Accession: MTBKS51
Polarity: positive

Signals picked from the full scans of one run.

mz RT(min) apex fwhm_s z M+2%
598.515 17.17 1.3e2 3 - -
643.564 17.17 1.3e2 7 - -
728.626 17.17 1.3e2 6 - -
394.340 17.17 1.1e2 40 - -
651.642 17.17 1.0e2 13 - -
596.496 17.17 9.6e1 5 - -
354.296 17.17 5.9e1 4 - -
430.322 17.17 4.6e1 4 - -
476.413 17.17 1.6e2 52 - -
654.592 17.17 1.6e2 4 - -
487.384 17.17 1.4e2 18 - -
714.630 17.17 1.4e2 11 - -
436.387 17.17 1.2e2 19 - -
497.478 17.17 1.1e2 6 - -
513.406 17.17 1.1e2 5 - -
709.519 17.17 9.9e1 3 - -
595.471 17.17 8.4e1 5 - -
457.349 17.17 6.9e1 17 - -
599.518 17.18 1.2e2 6 - -
569.459 17.18 1.1e2 5 - -
407.330 17.18 1.1e2 6 - -
639.531 17.18 8.6e1 4 - -
102.093 17.18 8.4e1 41 - -
639.651 17.18 7.1e1 9 - -
689.671 17.18 6.1e1 3 - -
490.428 17.19 1.7e2 26 - -
584.497 17.19 1.6e2 5 - -
465.406 17.19 1.5e2 4 - -
516.443 17.19 1.5e2 28 - -
420.339 17.19 1.1e2 9 - -
675.640 17.19 8.9e1 3 - -
689.550 17.19 7.9e1 4 - -
745.566 17.19 6.8e1 5 - -
757.604 17.19 5.3e1 3 - -
512.405 17.20 1.4e2 3 - -
680.482 17.20 1.1e2 7 - -
766.552 17.20 9.4e1 7 - -
429.315 17.20 9.1e1 9 - -
575.423 17.20 6.8e1 4 - -
557.453 17.21 1.5e2 9 - -
439.392 17.21 1.4e2 36 - -
631.586 17.21 1.3e2 4 - -
453.402 17.21 1.2e2 6 - -
668.590 17.21 1.2e2 4 - -
685.426 17.21 8.7e1 5 - -
399.306 17.21 6.7e1 3 - -
737.535 17.21 6.6e1 4 - -
497.378 17.21 6.2e1 5 - -
746.736 17.21 4.5e1 5 - -
575.523 17.22 1.7e2 12 - -
505.435 17.22 1.6e2 4 - -
587.505 17.22 1.6e2 3 - -
638.642 17.22 1.5e2 11 - -
702.666 17.22 1.1e2 6 - -
415.299 17.22 1.1e2 7 - -
673.616 17.22 1.0e2 4 - -
706.696 17.22 9.5e1 8 - -
381.320 17.22 9.3e1 28 - -
788.598 17.22 6.8e1 5 - -
418.331 17.22 5.8e1 4 - -
423.349 17.23 1.2e2 8 - -
470.461 17.23 1.1e2 27 - -
584.594 17.23 8.3e1 8 - -
403.303 17.23 7.7e1 5 - -
471.369 17.23 7.4e1 5 - -
738.644 17.23 7.3e1 9 - -
685.436 17.23 7.3e1 4 - -
103.959 17.23 4.2e1 8 - -
498.395 17.23 1.7e2 21 - -
609.599 17.23 1.6e2 12 - -
515.416 17.23 1.2e2 9 - -
422.370 17.23 1.1e2 26 - -
583.473 17.23 1.1e2 5 - -
541.545 17.23 9.2e1 40 - -
570.586 17.23 8.6e1 5 - -
354.290 17.23 6.7e1 4 - -
402.298 17.23 5.7e1 3 - -
512.409 17.24 1.5e2 24 - -
503.423 17.24 1.4e2 14 - -
543.449 17.24 1.3e2 5 - -
712.607 17.24 1.2e2 5 - -
665.660 17.24 8.9e1 6 - -
577.393 17.24 5.3e1 5 - -
349.293 17.24 4.6e1 4 - -
589.529 17.25 1.7e2 11 - -
688.646 17.25 1.6e2 4 - -
513.414 17.25 1.3e2 3 - -
443.331 17.25 1.2e2 26 - -
661.635 17.25 1.0e2 3 - -
486.397 17.25 1.0e2 27 - -
555.440 17.25 9.1e1 2 - -
625.647 17.25 6.6e1 6 - -
398.364 17.25 6.3e1 4 - -
589.538 17.26 1.7e2 5 - -
678.668 17.26 1.5e2 35 - -
533.468 17.26 1.5e2 4 - -
623.614 17.26 1.4e2 10 - -
583.586 17.26 1.2e2 23 - -
610.519 17.26 1.2e2 8 - -
380.327 17.26 1.0e2 13 - -
687.629 17.26 8.4e1 6 - -
554.445 17.26 8.4e1 4 - -
691.660 17.26 8.1e1 5 - -
639.644 17.26 7.6e1 4 - -
354.294 17.26 6.9e1 7 - -
477.410 17.27 1.5e2 39 - -
459.350 17.27 1.3e2 22 - -
489.405 17.27 1.2e2 4 - -
625.526 17.27 9.9e1 4 - -
505.441 17.28 1.6e2 11 - -
487.382 17.28 1.4e2 4 - -
597.495 17.28 1.2e2 4 - -
499.396 17.28 1.1e2 5 - -
697.589 17.28 8.5e1 7 - -
832.224 17.28 6.5e1 7 - -
598.517 17.28 1.6e2 7 - -
485.382 17.28 1.5e2 8 - -
405.315 17.28 1.0e2 19 - -
699.203 17.28 1.0e2 6 - -
406.334 17.28 7.3e1 18 - -
511.395 17.28 6.2e1 8 - -
553.538 17.29 1.7e2 12 - -
426.397 17.29 1.1e2 18 - -
700.205 17.29 9.9e1 6 - -
429.309 17.29 9.2e1 5 - -
744.588 17.29 7.2e1 5 - -
716.533 17.29 5.4e1 5 - -
834.221 17.29 5.2e1 5 - -
467.423 17.30 1.4e2 17 - -
671.571 17.30 1.2e2 7 - -
460.386 17.30 8.0e1 3 - -
471.367 17.30 7.5e1 9 - -
455.427 17.30 6.8e1 3 - -
371.273 17.30 6.5e1 6 - -
794.653 17.30 6.3e1 6 - -
744.722 17.30 4.5e1 9 - -
441.363 17.31 1.6e2 4 - -
698.209 17.31 1.5e2 6 - -
531.450 17.31 1.5e2 7 - -
469.409 17.31 1.4e2 4 - -
688.658 17.31 1.4e2 29 - -
658.501 17.31 1.3e2 10 - -
710.624 17.31 1.0e2 4 - -
954.616 17.31 7.6e1 10 - -
402.294 17.31 5.6e1 6 - -
533.351 17.31 5.5e1 10 - -
355.291 17.31 4.8e1 8 - -
704.680 17.32 1.3e2 16 1 -
583.477 17.32 1.1e2 12 - -
702.675 17.32 8.3e1 5 - -
368.309 17.32 7.1e1 10 - -
730.695 17.32 7.0e1 5 - -
497.380 17.32 5.5e1 8 - -
525.511 17.33 1.5e2 4 - -
498.392 17.33 1.4e2 5 - -
488.410 17.33 1.2e2 10 - -
569.457 17.33 9.3e1 4 - -
442.432 17.33 7.6e1 7 - -
613.521 17.34 1.6e2 5 - -
619.586 17.34 1.6e2 8 - -
635.609 17.34 1.5e2 9 - -
712.618 17.34 1.4e2 16 - -
425.377 17.34 9.5e1 13 - -
713.601 17.34 9.4e1 4 - -
609.499 17.34 8.8e1 6 - -
215.129 17.34 4.4e1 7 - -
627.542 17.34 1.4e2 7 - -
682.619 17.34 1.2e2 7 - -
417.312 17.34 9.8e1 7 - -
745.578 17.34 6.9e1 8 - -
953.667 17.34 6.7e1 4 - -
398.371 17.34 6.1e1 6 - -
352.298 17.34 5.9e1 3 - -
418.332 17.34 5.9e1 20 - -
584.501 17.35 1.7e2 10 - -
690.667 17.35 1.4e2 10 1 -
657.576 17.35 1.3e2 5 - -
669.575 17.35 9.3e1 5 - -
500.409 17.35 8.9e1 7 - -
702.681 17.35 8.6e1 7 - -
948.702 17.35 8.2e1 4 - -
553.427 17.35 7.9e1 5 - -
693.479 17.35 7.1e1 5 - -
427.398 17.35 7.0e1 10 - -
733.554 17.35 6.5e1 4 - -
392.310 17.35 6.4e1 12 - -
505.434 17.36 1.7e2 11 - -
654.572 17.36 1.3e2 7 - -
611.620 17.36 1.1e2 30 - -
393.319 17.36 1.0e2 5 - -
616.454 17.36 9.5e1 13 - -
909.638 17.36 9.2e1 2 - -
716.549 17.36 8.9e1 4 - -
617.456 17.36 8.0e1 7 - -
313.235 17.36 6.8e1 23 - -
610.171 17.36 6.4e1 3 - -
833.230 17.36 6.1e1 6 - -
744.710 17.36 5.4e1 9 - -
640.564 17.37 1.6e2 4 - -
638.640 17.37 1.5e2 9 - -
